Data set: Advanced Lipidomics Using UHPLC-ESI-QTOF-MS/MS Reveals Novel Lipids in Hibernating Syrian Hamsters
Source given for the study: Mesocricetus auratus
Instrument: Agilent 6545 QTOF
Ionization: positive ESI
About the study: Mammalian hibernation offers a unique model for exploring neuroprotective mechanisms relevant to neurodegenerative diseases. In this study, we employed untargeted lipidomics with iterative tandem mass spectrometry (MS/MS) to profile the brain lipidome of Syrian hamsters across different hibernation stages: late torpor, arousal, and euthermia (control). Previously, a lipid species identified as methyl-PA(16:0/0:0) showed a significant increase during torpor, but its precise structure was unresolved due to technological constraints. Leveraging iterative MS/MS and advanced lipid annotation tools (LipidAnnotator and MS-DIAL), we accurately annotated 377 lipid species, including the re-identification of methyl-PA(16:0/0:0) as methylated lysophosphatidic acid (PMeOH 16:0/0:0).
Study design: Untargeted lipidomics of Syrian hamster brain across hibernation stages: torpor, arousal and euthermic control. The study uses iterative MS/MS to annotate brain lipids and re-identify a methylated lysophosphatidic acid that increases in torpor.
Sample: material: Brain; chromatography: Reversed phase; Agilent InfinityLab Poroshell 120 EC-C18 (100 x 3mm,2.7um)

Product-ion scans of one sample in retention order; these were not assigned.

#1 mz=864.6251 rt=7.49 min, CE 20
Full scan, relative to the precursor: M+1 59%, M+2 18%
806.5691 100
184.0725 21
807.5698 8

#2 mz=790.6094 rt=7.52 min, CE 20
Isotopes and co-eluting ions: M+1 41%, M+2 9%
732.5532 100
184.0733 52
733.5570 15

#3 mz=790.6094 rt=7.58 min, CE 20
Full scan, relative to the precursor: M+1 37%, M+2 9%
732.5538 100
184.0732 39
733.5559 13

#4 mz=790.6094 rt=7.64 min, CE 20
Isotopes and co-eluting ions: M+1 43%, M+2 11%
732.5551 100
184.0730 39
733.5543 10
605.5422 5

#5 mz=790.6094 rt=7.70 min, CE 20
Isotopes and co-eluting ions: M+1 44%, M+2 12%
732.5541 100
184.0726 48
733.5566 11
605.5411 9

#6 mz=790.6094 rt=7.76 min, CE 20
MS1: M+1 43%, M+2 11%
732.5537 100
184.0729 48
733.5559 26
605.5397 11

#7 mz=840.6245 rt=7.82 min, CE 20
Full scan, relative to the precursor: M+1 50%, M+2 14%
782.5691 100
184.0722 49
783.5700 20
185.0732 6
782.4544 5
755.5352 5

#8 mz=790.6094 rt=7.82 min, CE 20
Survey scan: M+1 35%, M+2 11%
732.5549 100
184.0730 47
733.5583 15
605.5439 5

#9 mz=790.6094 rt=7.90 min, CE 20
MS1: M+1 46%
732.5533 100
184.0717 46
605.5430 26
649.5169 11
733.5543 11
81.0692 9
185.0773 6
773.5539 6
650.5154 6
604.5285 6
582.8314 5
577.5128 4

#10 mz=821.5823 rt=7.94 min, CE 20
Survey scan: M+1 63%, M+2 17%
59.0606 100
60.0626 5
629.5757 4

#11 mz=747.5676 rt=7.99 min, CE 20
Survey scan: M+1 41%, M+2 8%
59.0606 100

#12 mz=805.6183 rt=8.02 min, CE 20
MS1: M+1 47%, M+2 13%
59.0606 100
747.5641 9
